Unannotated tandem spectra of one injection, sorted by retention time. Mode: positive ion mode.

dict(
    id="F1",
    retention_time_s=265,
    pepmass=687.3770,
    peak_mz=np.array([163.092, 201.077, 335.209, 447.285, 465.295, 653.369, 669.365, 670.369, 671.378, 687.379]),
    int=np.array([54, 30, 37, 29, 25, 27, 100, 44, 39, 26])
)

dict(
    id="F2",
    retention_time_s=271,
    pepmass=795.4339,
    peak_mz=np.array([335.210, 336.213, 461.213, 469.327, 483.195, 484.199, 485.202]),
    int=np.array([58, 12, 5, 5, 100, 26, 5])
)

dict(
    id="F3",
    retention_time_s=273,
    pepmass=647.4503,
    peak_mz=np.array([333.194, 335.210, 336.213, 337.225, 338.229, 644.452]),
    int=np.array([4, 100, 20, 34, 5, 5])
)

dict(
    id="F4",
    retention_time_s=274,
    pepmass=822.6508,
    peak_mz=np.array([282.267, 300.279, 318.290, 319.293]),
    int=np.array([5, 11, 100, 22])
)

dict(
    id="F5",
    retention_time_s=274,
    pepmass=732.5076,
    peak_mz=np.array([282.267, 300.279, 318.290, 319.293]),
    int=np.array([12, 19, 100, 21])
)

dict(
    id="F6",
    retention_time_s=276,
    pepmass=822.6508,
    peak_mz=np.array([282.267, 300.279, 318.290, 319.293]),
    int=np.array([6, 11, 100, 21])
)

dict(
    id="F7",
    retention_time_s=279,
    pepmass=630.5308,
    peak_mz=np.array([282.267, 300.279, 318.290, 319.293, 613.373]),
    int=np.array([13, 20, 100, 20, 5])
)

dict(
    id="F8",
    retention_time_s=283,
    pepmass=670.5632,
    peak_mz=np.array([294.268, 295.271, 312.279]),
    int=np.array([100, 22, 16])
)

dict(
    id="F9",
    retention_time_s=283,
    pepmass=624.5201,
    peak_mz=np.array([259.229, 264.256, 276.257, 294.268, 295.271, 312.279, 540.003, 622.029]),
    int=np.array([4, 4, 4, 100, 19, 15, 6, 46])
)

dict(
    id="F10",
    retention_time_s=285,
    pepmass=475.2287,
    peak_mz=np.array([123.057, 139.017, 141.069, 142.073, 197.100, 203.090, 219.086, 231.087, 247.082, 475.228]),
    int=np.array([15, 34, 100, 10, 16, 9, 20, 27, 12, 43])
)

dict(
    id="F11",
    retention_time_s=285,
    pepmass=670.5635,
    peak_mz=np.array([86.033, 264.256, 276.257, 293.200, 294.268, 295.270, 312.278, 365.221, 433.305, 655.385]),
    int=np.array([4, 5, 4, 5, 100, 24, 16, 15, 6, 7])
)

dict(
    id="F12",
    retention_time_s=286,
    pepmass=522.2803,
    peak_mz=np.array([88.012, 95.059, 98.958, 106.025, 154.990, 173.002, 263.224, 337.265, 338.268, 350.260]),
    int=np.array([12, 9, 11, 9, 16, 17, 12, 100, 24, 15])
)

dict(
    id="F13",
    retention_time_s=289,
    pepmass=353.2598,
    peak_mz=np.array([93.043, 95.059, 107.061, 109.077, 121.078, 131.062, 135.095, 149.111, 163.128, 261.208]),
    int=np.array([100, 87, 77, 67, 75, 61, 71, 68, 50, 97])
)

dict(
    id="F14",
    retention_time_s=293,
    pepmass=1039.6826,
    peak_mz=np.array([469.327, 470.331, 471.342, 487.338, 488.342, 520.338, 529.348, 530.352, 531.354, 532.825]),
    int=np.array([18, 10, 8, 16, 9, 6, 100, 53, 13, 7])
)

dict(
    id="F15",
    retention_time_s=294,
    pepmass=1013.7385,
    peak_mz=np.array([329.238, 425.336, 435.322, 453.332, 454.335, 469.327, 471.343, 472.346, 473.349, 529.349]),
    int=np.array([10, 7, 9, 33, 10, 10, 100, 32, 5, 4])
)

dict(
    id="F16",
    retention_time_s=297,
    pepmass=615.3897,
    peak_mz=np.array([293.214, 311.227, 407.324, 409.305, 417.310, 435.320, 436.324, 453.332, 597.379, 615.391]),
    int=np.array([22, 34, 23, 31, 34, 100, 33, 36, 25, 22])
)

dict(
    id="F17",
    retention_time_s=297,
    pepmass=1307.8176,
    peak_mz=np.array([311.227, 409.305, 417.310, 435.321, 436.325, 453.332, 454.336, 615.390, 657.401, 658.405]),
    int=np.array([14, 33, 15, 84, 27, 100, 33, 30, 34, 14])
)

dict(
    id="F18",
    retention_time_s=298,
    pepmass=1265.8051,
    peak_mz=np.array([311.226, 407.325, 409.304, 435.321, 436.324, 453.332, 454.335, 597.378, 615.389, 616.393]),
    int=np.array([16, 13, 40, 64, 19, 100, 33, 13, 51, 20])
)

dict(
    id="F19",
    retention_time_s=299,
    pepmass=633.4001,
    peak_mz=np.array([127.016, 145.028, 159.097, 257.176, 311.228, 407.324, 409.304, 435.320, 436.324, 453.332]),
    int=np.array([25, 44, 28, 32, 48, 42, 80, 100, 34, 60])
)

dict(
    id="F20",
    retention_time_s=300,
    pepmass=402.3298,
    peak_mz=np.array([382.304, 384.319, 385.322, 400.315, 402.330]),
    int=np.array([8, 24, 7, 74, 100])
)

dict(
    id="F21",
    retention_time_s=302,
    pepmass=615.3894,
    peak_mz=np.array([301.203, 319.214, 320.218]),
    int=np.array([16, 100, 19])
)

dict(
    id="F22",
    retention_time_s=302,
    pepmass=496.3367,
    peak_mz=np.array([86.070, 104.082, 124.977, 184.055, 185.058, 236.135, 398.281, 493.377, 494.364, 496.337]),
    int=np.array([5, 19, 6, 100, 7, 35, 6, 6, 7, 13])
)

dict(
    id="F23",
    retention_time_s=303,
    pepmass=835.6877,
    peak_mz=np.array([95.059, 137.110, 279.220, 280.224, 387.319, 389.334, 461.357, 555.439, 557.456, 835.687]),
    int=np.array([9, 12, 69, 14, 12, 10, 10, 10, 18, 100])
)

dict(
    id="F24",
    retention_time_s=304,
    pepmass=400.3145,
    peak_mz=np.array([188.126, 200.126, 201.131, 214.143, 270.210, 328.219, 382.304, 383.308, 384.312, 400.315]),
    int=np.array([2, 13, 3, 3, 2, 2, 29, 9, 2, 100])
)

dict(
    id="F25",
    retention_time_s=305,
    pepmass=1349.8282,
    peak_mz=np.array([293.215, 389.314, 417.310, 435.321, 436.325, 453.332, 454.336, 639.391, 657.401, 658.405]),
    int=np.array([13, 12, 19, 100, 32, 50, 16, 13, 58, 25])
)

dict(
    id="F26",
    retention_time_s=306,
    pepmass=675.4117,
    peak_mz=np.array([239.165, 293.215, 311.226, 389.313, 407.325, 417.309, 435.320, 436.324, 453.332, 454.335]),
    int=np.array([12, 34, 19, 11, 12, 24, 100, 36, 27, 9])
)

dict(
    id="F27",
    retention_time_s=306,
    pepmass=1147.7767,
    peak_mz=np.array([293.215, 311.226, 389.314, 417.310, 435.321, 436.324, 453.332, 454.335, 657.401, 658.404]),
    int=np.array([18, 12, 10, 17, 100, 32, 77, 25, 32, 13])
)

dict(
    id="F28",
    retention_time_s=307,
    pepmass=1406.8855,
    peak_mz=np.array([244.104, 262.115, 263.119, 435.321, 453.331, 714.460, 715.406, 716.409, 732.472, 733.475]),
    int=np.array([13, 100, 12, 9, 7, 7, 52, 22, 18, 9])
)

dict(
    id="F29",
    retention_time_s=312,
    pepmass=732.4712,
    peak_mz=np.array([118.062, 180.083, 198.096, 208.080, 216.107, 226.092, 244.103, 262.115, 263.119, 435.320]),
    int=np.array([13, 31, 8, 12, 10, 29, 41, 100, 13, 9])
)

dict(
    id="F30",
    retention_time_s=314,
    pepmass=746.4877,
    peak_mz=np.array([132.079, 194.100, 212.112, 222.097, 230.124, 240.109, 258.120, 276.132, 277.136, 435.320]),
    int=np.array([15, 30, 13, 9, 15, 28, 41, 100, 14, 9])
)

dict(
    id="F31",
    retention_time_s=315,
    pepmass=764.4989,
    peak_mz=np.array([132.079, 194.100, 212.112, 222.097, 230.124, 240.109, 258.121, 276.132, 277.135, 435.321]),
    int=np.array([15, 32, 12, 9, 14, 30, 40, 100, 13, 11])
)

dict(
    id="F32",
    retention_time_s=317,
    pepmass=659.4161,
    peak_mz=np.array([187.130, 189.146, 201.147, 203.162, 295.231, 296.234, 313.242, 419.325, 437.336, 438.339]),
    int=np.array([10, 27, 18, 16, 99, 25, 10, 13, 100, 35])
)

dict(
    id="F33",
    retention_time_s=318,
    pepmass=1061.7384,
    peak_mz=np.array([258.120, 276.132, 407.322, 435.321, 437.334, 453.331, 495.344, 513.355, 514.358, 728.477]),
    int=np.array([20, 96, 19, 61, 27, 38, 32, 100, 37, 28])
)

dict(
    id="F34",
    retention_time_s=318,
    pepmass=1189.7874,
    peak_mz=np.array([295.231, 435.321, 437.336, 438.340, 453.332, 455.347, 495.344, 497.358, 513.355, 514.359]),
    int=np.array([29, 22, 100, 32, 17, 7, 19, 7, 48, 17])
)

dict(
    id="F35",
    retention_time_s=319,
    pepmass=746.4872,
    peak_mz=np.array([132.079, 194.100, 212.112, 222.097, 230.124, 240.109, 258.120, 276.132, 277.135, 435.321]),
    int=np.array([14, 28, 11, 9, 13, 28, 40, 100, 15, 8])
)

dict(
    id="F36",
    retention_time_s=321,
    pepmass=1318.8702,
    peak_mz=np.array([240.109, 258.121, 276.132, 435.321, 436.325, 453.333, 454.336, 770.489, 788.500, 789.503]),
    int=np.array([35, 89, 85, 73, 21, 57, 17, 25, 100, 49])
)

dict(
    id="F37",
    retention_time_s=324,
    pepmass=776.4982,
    peak_mz=np.array([180.083, 208.080, 226.092, 244.104, 262.115, 295.231, 296.235, 437.336, 455.348, 456.350]),
    int=np.array([89, 28, 66, 72, 62, 100, 24, 35, 53, 18])
)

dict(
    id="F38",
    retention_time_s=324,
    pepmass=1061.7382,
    peak_mz=np.array([258.122, 276.131, 435.320, 453.330, 495.346, 513.354, 514.357, 748.503, 770.485, 771.488]),
    int=np.array([31, 93, 27, 18, 30, 54, 16, 20, 100, 29])
)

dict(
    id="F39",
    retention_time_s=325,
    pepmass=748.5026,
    peak_mz=np.array([132.079, 194.100, 212.112, 222.097, 230.123, 240.109, 258.120, 276.132, 277.135, 295.231]),
    int=np.array([16, 32, 13, 10, 15, 29, 39, 100, 14, 8])
)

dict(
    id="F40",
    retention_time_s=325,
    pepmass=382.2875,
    peak_mz=np.array([74.031, 81.042, 95.059, 102.029, 109.077, 120.042, 236.141, 237.144, 364.275, 380.241]),
    int=np.array([23, 11, 11, 63, 6, 100, 12, 6, 7, 13])
)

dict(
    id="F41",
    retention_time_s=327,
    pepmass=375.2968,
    peak_mz=np.array([157.081, 195.099, 209.115, 223.132, 235.133, 236.139, 249.150, 250.158, 251.165, 375.297]),
    int=np.array([30, 22, 26, 27, 49, 17, 66, 60, 37, 100])
)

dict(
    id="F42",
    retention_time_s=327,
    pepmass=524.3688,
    peak_mz=np.array([86.069, 104.082, 124.976, 184.055, 185.059, 341.296, 506.358, 524.369]),
    int=np.array([4, 25, 5, 100, 6, 4, 5, 18])
)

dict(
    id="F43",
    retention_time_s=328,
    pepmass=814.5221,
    peak_mz=np.array([172.114, 182.099, 183.102, 200.111, 201.114, 272.137, 399.242, 598.370, 797.495, 798.497]),
    int=np.array([21, 100, 11, 57, 6, 13, 18, 6, 19, 10])
)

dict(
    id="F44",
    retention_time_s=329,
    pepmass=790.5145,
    peak_mz=np.array([194.100, 222.097, 240.108, 258.120, 276.132, 295.230, 296.233, 437.336, 455.347, 456.351]),
    int=np.array([87, 24, 74, 83, 71, 100, 25, 41, 53, 19])
)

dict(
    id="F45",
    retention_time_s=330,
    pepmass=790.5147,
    peak_mz=np.array([194.100, 222.097, 240.109, 258.120, 276.132, 295.231, 296.234, 437.336, 455.347, 456.351]),
    int=np.array([85, 23, 69, 74, 67, 100, 24, 37, 50, 18])
)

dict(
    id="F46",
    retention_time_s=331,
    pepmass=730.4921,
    peak_mz=np.array([132.080, 133.064, 194.100, 212.111, 222.098, 230.122, 240.108, 258.120, 276.132, 277.136]),
    int=np.array([20, 11, 41, 12, 11, 14, 34, 44, 100, 13])
)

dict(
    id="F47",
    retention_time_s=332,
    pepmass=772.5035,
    peak_mz=np.array([189.146, 194.100, 222.097, 240.108, 258.120, 276.132, 295.231, 296.234, 437.336, 438.339]),
    int=np.array([22, 99, 27, 75, 87, 91, 99, 24, 100, 36])
)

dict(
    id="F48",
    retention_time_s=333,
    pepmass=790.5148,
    peak_mz=np.array([194.100, 201.146, 222.097, 240.108, 258.120, 276.132, 295.230, 296.234, 437.336, 455.347]),
    int=np.array([100, 18, 25, 74, 78, 67, 97, 26, 38, 45])
)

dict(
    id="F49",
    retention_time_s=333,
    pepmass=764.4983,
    peak_mz=np.array([132.079, 180.083, 208.080, 240.108, 258.120, 276.131, 277.135, 321.229, 465.292, 467.309]),
    int=np.array([16, 24, 18, 20, 33, 100, 14, 17, 14, 22])
)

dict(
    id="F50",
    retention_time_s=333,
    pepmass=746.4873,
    peak_mz=np.array([132.079, 180.083, 208.080, 216.107, 240.109, 244.103, 258.120, 276.131, 277.135, 446.318]),
    int=np.array([14, 24, 16, 14, 22, 9, 36, 100, 13, 10])
)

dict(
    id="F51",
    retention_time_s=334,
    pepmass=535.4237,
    peak_mz=np.array([95.059, 257.184, 259.203, 295.229, 437.315, 532.352, 532.411, 533.346, 533.410, 535.425]),
    int=np.array([4, 3, 6, 5, 4, 3, 4, 5, 5, 100])
)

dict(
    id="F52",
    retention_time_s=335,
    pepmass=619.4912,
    peak_mz=np.array([321.230, 322.233, 540.006]),
    int=np.array([100, 20, 7])
)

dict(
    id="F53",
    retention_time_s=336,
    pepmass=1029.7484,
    peak_mz=np.array([295.231, 313.242, 411.320, 412.324, 419.325, 437.336, 438.340, 455.348, 497.359, 498.363]),
    int=np.array([31, 28, 42, 13, 14, 100, 34, 28, 42, 14])
)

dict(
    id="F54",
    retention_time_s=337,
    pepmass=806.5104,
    peak_mz=np.array([180.083, 208.080, 240.109, 258.120, 276.132, 293.215, 311.227, 435.321, 436.324, 453.332]),
    int=np.array([89, 57, 72, 100, 94, 44, 76, 87, 31, 43])
)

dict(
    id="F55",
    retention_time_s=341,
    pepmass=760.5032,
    peak_mz=np.array([146.096, 194.100, 212.112, 222.097, 230.124, 254.125, 258.120, 272.137, 290.148, 291.152]),
    int=np.array([15, 22, 10, 15, 16, 19, 8, 34, 100, 15])
)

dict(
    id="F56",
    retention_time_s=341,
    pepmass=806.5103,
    peak_mz=np.array([184.055, 194.100, 240.109, 258.121, 272.136, 276.132, 290.148, 311.227, 435.320, 436.323]),
    int=np.array([48, 75, 51, 51, 73, 44, 100, 51, 70, 60])
)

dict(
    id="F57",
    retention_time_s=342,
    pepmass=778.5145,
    peak_mz=np.array([146.096, 194.100, 212.112, 222.097, 230.124, 254.125, 258.120, 272.137, 290.148, 291.152]),
    int=np.array([16, 24, 12, 15, 17, 20, 8, 32, 100, 15])
)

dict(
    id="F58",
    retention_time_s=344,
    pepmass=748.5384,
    peak_mz=np.array([132.080, 180.083, 194.100, 208.080, 240.108, 258.120, 272.137, 276.132, 277.135, 290.149]),
    int=np.array([14, 25, 16, 18, 25, 39, 18, 100, 16, 52])
)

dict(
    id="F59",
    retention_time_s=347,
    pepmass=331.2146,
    peak_mz=np.array([95.059, 107.059, 109.075, 149.111, 160.092, 245.212, 314.237, 315.222, 329.276, 331.216]),
    int=np.array([9, 10, 17, 10, 7, 11, 16, 12, 12, 100])
)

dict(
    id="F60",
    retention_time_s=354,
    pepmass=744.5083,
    peak_mz=np.array([146.096, 194.100, 212.112, 222.096, 230.124, 254.125, 258.120, 272.137, 290.148, 291.152]),
    int=np.array([19, 30, 14, 17, 20, 23, 9, 37, 100, 16])
)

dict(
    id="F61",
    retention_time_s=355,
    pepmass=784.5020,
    peak_mz=np.array([184.055, 194.100, 222.096, 254.125, 272.137, 290.148, 295.230, 312.131, 437.335, 784.501]),
    int=np.array([6, 12, 6, 6, 12, 13, 6, 31, 6, 100])
)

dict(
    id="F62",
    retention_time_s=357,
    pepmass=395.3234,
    peak_mz=np.array([155.065, 157.081, 183.098, 195.099, 209.115, 223.133, 250.157, 251.163, 377.313, 378.316]),
    int=np.array([15, 32, 14, 16, 19, 15, 33, 17, 100, 34])
)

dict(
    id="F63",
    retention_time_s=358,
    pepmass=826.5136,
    peak_mz=np.array([252.107, 312.132, 313.135, 639.390, 826.514]),
    int=np.array([1, 6, 1, 1, 100])
)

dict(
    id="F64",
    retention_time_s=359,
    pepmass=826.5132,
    peak_mz=np.array([166.066, 252.107, 312.132, 313.135, 639.389, 826.513]),
    int=np.array([1, 1, 6, 1, 1, 100])
)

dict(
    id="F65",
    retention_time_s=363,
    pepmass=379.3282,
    peak_mz=np.array([155.065, 157.081, 158.084, 159.096, 183.098, 197.115, 211.132, 225.148, 377.311, 379.328]),
    int=np.array([13, 100, 13, 33, 22, 25, 26, 17, 13, 85])
)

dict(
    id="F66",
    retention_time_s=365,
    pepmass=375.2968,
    peak_mz=np.array([157.081, 195.099, 197.115, 209.116, 223.133, 235.133, 249.150, 250.157, 251.163, 375.297]),
    int=np.array([28, 17, 15, 21, 17, 29, 57, 47, 19, 100])
)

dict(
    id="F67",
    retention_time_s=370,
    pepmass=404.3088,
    peak_mz=np.array([120.057, 121.061, 166.066, 358.302, 359.305, 360.283, 404.309]),
    int=np.array([86, 9, 30, 100, 27, 6, 81])
)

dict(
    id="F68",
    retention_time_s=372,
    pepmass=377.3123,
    peak_mz=np.array([157.081, 183.099, 195.099, 197.114, 209.116, 211.131, 223.132, 250.157, 251.164, 377.312]),
    int=np.array([25, 13, 23, 12, 25, 15, 20, 30, 19, 100])
)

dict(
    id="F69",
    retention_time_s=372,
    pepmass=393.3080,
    peak_mz=np.array([157.081, 195.099, 209.116, 223.132, 249.150, 250.157, 251.165, 375.297, 377.312, 378.316]),
    int=np.array([26, 31, 33, 27, 19, 34, 17, 18, 100, 20])
)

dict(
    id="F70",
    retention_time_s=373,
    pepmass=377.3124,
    peak_mz=np.array([157.081, 183.097, 195.099, 197.115, 209.116, 223.132, 235.133, 250.157, 251.163, 377.312]),
    int=np.array([33, 16, 24, 14, 24, 18, 12, 36, 15, 100])
)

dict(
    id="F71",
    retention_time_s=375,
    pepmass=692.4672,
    peak_mz=np.array([258.208, 276.220, 277.223, 356.190, 357.193, 358.205, 359.210, 689.497, 690.501, 692.467]),
    int=np.array([20, 77, 16, 100, 21, 36, 6, 31, 14, 40])
)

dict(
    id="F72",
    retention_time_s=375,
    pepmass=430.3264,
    peak_mz=np.array([120.057, 121.060, 149.039, 166.066, 167.070, 189.073, 415.314]),
    int=np.array([100, 10, 5, 46, 5, 5, 8])
)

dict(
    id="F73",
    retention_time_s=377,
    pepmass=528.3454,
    peak_mz=np.array([316.123, 358.172, 359.175, 370.172, 372.190, 385.196, 386.201, 510.333, 511.337, 512.341]),
    int=np.array([6, 100, 29, 7, 7, 12, 6, 98, 38, 7])
)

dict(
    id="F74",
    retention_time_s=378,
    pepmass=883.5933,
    peak_mz=np.array([379.250, 380.254, 381.255, 451.315, 527.318, 528.322, 549.387, 550.390, 551.393, 883.593]),
    int=np.array([13, 3, 1, 1, 5, 1, 18, 5, 1, 100])
)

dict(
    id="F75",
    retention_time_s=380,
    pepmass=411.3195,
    peak_mz=np.array([173.077, 174.081, 175.092, 191.089, 192.093, 201.110, 213.111, 393.308, 394.312, 411.319]),
    int=np.array([100, 14, 21, 90, 11, 9, 9, 26, 9, 22])
)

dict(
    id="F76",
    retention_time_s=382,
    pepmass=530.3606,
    peak_mz=np.array([303.115, 316.123, 318.138, 358.172, 359.175, 372.188, 512.349, 513.353, 514.355, 530.361]),
    int=np.array([4, 6, 5, 100, 28, 6, 78, 32, 6, 8])
)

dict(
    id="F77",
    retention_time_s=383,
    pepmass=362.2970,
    peak_mz=np.array([94.039, 108.057, 150.070, 151.078, 207.100, 276.255, 332.285, 333.289, 362.296]),
    int=np.array([6, 4, 4, 6, 6, 6, 100, 19, 25])
)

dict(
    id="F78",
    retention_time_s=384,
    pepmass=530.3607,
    peak_mz=np.array([303.116, 316.126, 358.171, 359.174, 512.349, 513.353, 514.357, 528.391, 528.442, 530.364]),
    int=np.array([6, 7, 100, 36, 72, 30, 6, 6, 10, 8])
)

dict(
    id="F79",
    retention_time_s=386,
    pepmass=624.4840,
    peak_mz=np.array([95.059, 123.093, 142.100, 247.116, 277.204, 279.219, 540.005, 545.253, 605.276, 622.029]),
    int=np.array([12, 8, 9, 9, 9, 32, 11, 17, 11, 100])
)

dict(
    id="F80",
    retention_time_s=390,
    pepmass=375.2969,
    peak_mz=np.array([157.080, 209.116, 223.132, 225.148, 235.132, 236.139, 249.149, 250.157, 251.163, 375.296]),
    int=np.array([17, 9, 8, 11, 17, 9, 51, 40, 10, 100])
)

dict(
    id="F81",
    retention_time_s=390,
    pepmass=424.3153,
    peak_mz=np.array([108.056, 226.107, 227.114, 266.141, 281.165, 282.172, 380.288, 406.304, 407.307, 424.315]),
    int=np.array([7, 13, 7, 11, 13, 12, 7, 100, 30, 36])
)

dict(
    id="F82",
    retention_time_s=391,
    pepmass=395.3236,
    peak_mz=np.array([157.081, 211.132, 223.133, 225.148, 235.133, 249.150, 250.156, 251.164, 375.297, 376.300]),
    int=np.array([17, 18, 14, 14, 18, 46, 35, 20, 100, 26])
)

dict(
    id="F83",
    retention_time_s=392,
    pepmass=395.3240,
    peak_mz=np.array([157.081, 197.115, 211.132, 223.132, 235.133, 249.150, 250.157, 251.164, 375.296, 376.299]),
    int=np.array([28, 18, 28, 19, 21, 53, 44, 31, 100, 26])
)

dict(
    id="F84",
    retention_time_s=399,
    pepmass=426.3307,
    peak_mz=np.array([108.056, 120.058, 226.107, 227.113, 301.242, 382.303, 408.319, 409.323, 410.326, 426.331]),
    int=np.array([5, 5, 17, 7, 4, 6, 100, 32, 5, 35])
)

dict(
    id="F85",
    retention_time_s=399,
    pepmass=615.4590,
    peak_mz=np.array([235.116, 317.198, 318.201, 319.215, 333.195, 335.209, 336.214, 612.431, 613.443, 615.459]),
    int=np.array([14, 26, 18, 11, 11, 87, 17, 24, 57, 100])
)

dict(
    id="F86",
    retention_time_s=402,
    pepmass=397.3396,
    peak_mz=np.array([157.080, 183.098, 197.115, 199.131, 211.131, 213.147, 225.148, 250.157, 377.312, 379.327]),
    int=np.array([45, 33, 44, 29, 60, 29, 33, 38, 100, 49])
)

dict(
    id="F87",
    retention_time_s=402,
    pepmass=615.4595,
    peak_mz=np.array([235.114, 317.196, 319.213, 333.194, 334.198, 335.210, 336.212, 612.497, 613.444, 615.459]),
    int=np.array([3, 5, 4, 6, 3, 27, 5, 9, 18, 100])
)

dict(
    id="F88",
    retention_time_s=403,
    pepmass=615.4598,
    peak_mz=np.array([195.082, 279.218, 317.199, 319.213, 333.193, 335.209, 336.213, 612.495, 613.443, 615.459]),
    int=np.array([5, 4, 7, 13, 6, 45, 9, 11, 37, 100])
)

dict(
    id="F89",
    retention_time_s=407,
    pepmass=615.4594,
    peak_mz=np.array([171.082, 221.099, 277.204, 278.206, 295.215, 317.198, 335.209, 336.213, 613.444, 615.459]),
    int=np.array([1, 3, 7, 2, 2, 2, 20, 4, 2, 100])
)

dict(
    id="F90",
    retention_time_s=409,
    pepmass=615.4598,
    peak_mz=np.array([171.082, 235.115, 265.239, 277.203, 278.208, 295.216, 335.210, 336.213, 613.445, 615.459]),
    int=np.array([11, 13, 13, 51, 15, 23, 100, 18, 12, 58])
)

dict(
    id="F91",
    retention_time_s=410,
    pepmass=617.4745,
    peak_mz=np.array([195.082, 235.115, 276.255, 278.207, 303.219, 317.199, 335.210, 336.213, 615.460, 617.475]),
    int=np.array([4, 12, 4, 3, 3, 3, 65, 12, 47, 100])
)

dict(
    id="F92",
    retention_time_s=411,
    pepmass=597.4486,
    peak_mz=np.array([301.203, 302.206, 319.214, 320.217]),
    int=np.array([30, 6, 100, 19])
)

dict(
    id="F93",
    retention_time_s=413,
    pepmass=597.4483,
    peak_mz=np.array([191.160, 301.201, 315.182, 317.199, 318.201, 319.213, 320.218, 594.451, 595.438, 597.445]),
    int=np.array([6, 22, 10, 41, 7, 100, 21, 7, 7, 23])
)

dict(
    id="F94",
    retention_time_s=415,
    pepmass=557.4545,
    peak_mz=np.array([95.059, 105.044, 109.076, 135.094, 161.112, 175.129, 279.220, 536.483, 539.442, 557.452]),
    int=np.array([12, 7, 8, 12, 11, 9, 7, 10, 9, 100])
)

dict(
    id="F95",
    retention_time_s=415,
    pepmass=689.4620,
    peak_mz=np.array([279.219, 297.156, 325.189, 359.211, 387.244, 519.327, 529.350, 547.359, 557.383, 689.462]),
    int=np.array([9, 17, 10, 6, 5, 18, 10, 13, 6, 100])
)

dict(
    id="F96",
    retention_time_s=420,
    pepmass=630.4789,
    peak_mz=np.array([319.213, 331.213, 335.209, 336.213, 349.226, 350.230, 351.237, 627.460, 628.463, 630.479]),
    int=np.array([5, 9, 24, 5, 100, 22, 6, 18, 12, 91])
)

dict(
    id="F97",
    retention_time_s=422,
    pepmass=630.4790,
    peak_mz=np.array([319.215, 331.215, 335.210, 336.213, 349.226, 350.231, 351.241, 627.460, 628.462, 630.478]),
    int=np.array([5, 6, 69, 15, 76, 14, 10, 23, 13, 100])
)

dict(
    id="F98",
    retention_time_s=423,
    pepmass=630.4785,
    peak_mz=np.array([335.209, 336.214, 337.219, 349.227, 350.229, 351.240, 627.460, 628.465, 630.479]),
    int=np.array([100, 25, 4, 27, 4, 15, 10, 7, 59])
)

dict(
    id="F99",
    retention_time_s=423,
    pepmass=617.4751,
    peak_mz=np.array([221.099, 277.203, 278.206, 279.216, 317.200, 335.210, 336.213, 540.003, 615.460, 617.475]),
    int=np.array([3, 2, 1, 1, 1, 13, 3, 1, 2, 100])
)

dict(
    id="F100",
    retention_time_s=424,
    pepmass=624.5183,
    peak_mz=np.array([95.059, 135.094, 161.112, 163.128, 227.148, 277.203, 293.236, 317.199, 335.209, 622.029]),
    int=np.array([10, 10, 11, 12, 12, 20, 15, 18, 58, 100])
)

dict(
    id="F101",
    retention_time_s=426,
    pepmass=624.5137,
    peak_mz=np.array([135.094, 149.112, 195.120, 277.204, 278.206, 279.219, 307.216, 335.211, 540.003, 622.028]),
    int=np.array([5, 6, 9, 12, 5, 5, 5, 5, 10, 100])
)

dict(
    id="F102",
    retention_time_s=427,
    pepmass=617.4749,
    peak_mz=np.array([151.090, 235.115, 277.204, 293.202, 335.210, 336.212, 337.219, 540.003, 615.456, 617.474]),
    int=np.array([6, 29, 11, 5, 100, 15, 5, 16, 9, 74])
)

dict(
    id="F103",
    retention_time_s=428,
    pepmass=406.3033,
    peak_mz=np.array([254.139, 264.159, 266.142, 280.157, 281.162, 282.173, 362.275, 363.279, 388.293, 406.303]),
    int=np.array([3, 4, 5, 7, 3, 4, 11, 3, 5, 100])
)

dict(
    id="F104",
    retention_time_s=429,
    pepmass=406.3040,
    peak_mz=np.array([248.129, 254.140, 266.140, 280.158, 281.164, 324.260, 362.277, 363.279, 388.293, 406.304]),
    int=np.array([4, 5, 6, 9, 5, 5, 14, 4, 7, 100])
)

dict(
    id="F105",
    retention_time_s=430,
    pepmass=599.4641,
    peak_mz=np.array([153.107, 163.128, 181.141, 317.199, 318.201, 319.215, 320.215, 596.441, 597.448, 599.463]),
    int=np.array([8, 7, 8, 47, 12, 100, 30, 9, 21, 97])
)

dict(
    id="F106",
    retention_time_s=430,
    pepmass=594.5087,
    peak_mz=np.array([95.059, 109.076, 137.110, 261.207, 277.203, 279.219, 280.222, 315.184, 317.198, 319.214]),
    int=np.array([17, 13, 18, 12, 26, 100, 18, 12, 43, 75])
)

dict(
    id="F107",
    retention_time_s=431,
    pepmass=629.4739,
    peak_mz=np.array([191.161, 209.099, 319.215, 335.210, 347.212, 349.226, 350.229, 433.287, 627.461, 629.474]),
    int=np.array([3, 3, 3, 4, 7, 36, 6, 6, 20, 100])
)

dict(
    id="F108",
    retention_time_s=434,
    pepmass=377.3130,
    peak_mz=np.array([83.058, 157.082, 183.098, 211.131, 225.147, 237.149, 251.167, 252.172, 253.178, 377.311]),
    int=np.array([20, 100, 28, 21, 24, 26, 32, 50, 30, 27])
)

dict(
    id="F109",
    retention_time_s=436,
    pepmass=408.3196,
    peak_mz=np.array([188.089, 254.140, 282.173, 326.275, 364.291, 365.293, 380.290, 390.307, 391.310, 408.319]),
    int=np.array([4, 6, 3, 4, 12, 3, 4, 10, 4, 100])
)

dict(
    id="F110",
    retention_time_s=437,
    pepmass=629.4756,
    peak_mz=np.array([125.073, 235.116, 265.239, 277.203, 278.207, 309.233, 349.226, 350.231, 627.458, 629.476]),
    int=np.array([3, 3, 3, 11, 3, 4, 25, 5, 3, 100])
)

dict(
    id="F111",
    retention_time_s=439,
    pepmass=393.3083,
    peak_mz=np.array([183.098, 211.132, 224.139, 241.144, 253.145, 254.149, 267.162, 268.169, 269.173, 393.307]),
    int=np.array([5, 4, 7, 5, 19, 5, 6, 100, 22, 62])
)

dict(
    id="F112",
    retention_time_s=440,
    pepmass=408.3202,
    peak_mz=np.array([81.042, 123.091, 183.066, 188.089, 254.139, 364.289, 390.308, 393.308, 406.295, 408.321]),
    int=np.array([7, 7, 7, 14, 10, 19, 10, 8, 15, 100])
)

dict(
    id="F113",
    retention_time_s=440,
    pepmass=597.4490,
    peak_mz=np.array([109.077, 277.204, 279.220, 281.234, 299.246, 317.199, 318.201, 319.214, 321.229, 597.448]),
    int=np.array([4, 4, 11, 5, 6, 61, 15, 10, 5, 100])
)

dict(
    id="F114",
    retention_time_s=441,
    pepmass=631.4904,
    peak_mz=np.array([209.098, 249.132, 293.236, 349.226, 350.229, 433.287, 435.304, 628.460, 629.476, 631.489]),
    int=np.array([12, 7, 7, 62, 12, 4, 4, 4, 74, 100])
)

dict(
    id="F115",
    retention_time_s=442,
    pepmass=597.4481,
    peak_mz=np.array([277.204, 279.220, 303.220, 317.198, 318.202, 319.211, 321.230, 497.355, 597.447]),
    int=np.array([4, 4, 3, 68, 13, 6, 4, 6, 100])
)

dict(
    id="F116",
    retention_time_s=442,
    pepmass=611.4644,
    peak_mz=np.array([301.202, 302.205, 315.221, 317.200, 319.214, 320.218, 331.214, 608.461, 609.453, 611.464]),
    int=np.array([25, 5, 9, 4, 100, 23, 6, 7, 6, 14])
)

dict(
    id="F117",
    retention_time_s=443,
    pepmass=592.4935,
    peak_mz=np.array([95.059, 109.076, 135.095, 139.089, 149.110, 195.120, 277.203, 279.218, 295.215, 317.197]),
    int=np.array([35, 36, 33, 37, 29, 35, 100, 48, 48, 67])
)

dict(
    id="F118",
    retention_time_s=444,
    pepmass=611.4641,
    peak_mz=np.array([301.201, 315.217, 317.198, 318.201, 319.214, 320.218, 331.215, 608.460, 609.455, 611.464]),
    int=np.array([13, 8, 100, 22, 72, 15, 8, 13, 10, 54])
)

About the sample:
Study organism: Several mushrooms species
Acquired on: impact HD
Extract: methanol
Setting: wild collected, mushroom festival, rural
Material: mushroom fruiting body tissue
Title: Mount Pisgah Mushrooms 2019 Samples
Keywords: Mushrooms, Mount Pisgah
MassIVE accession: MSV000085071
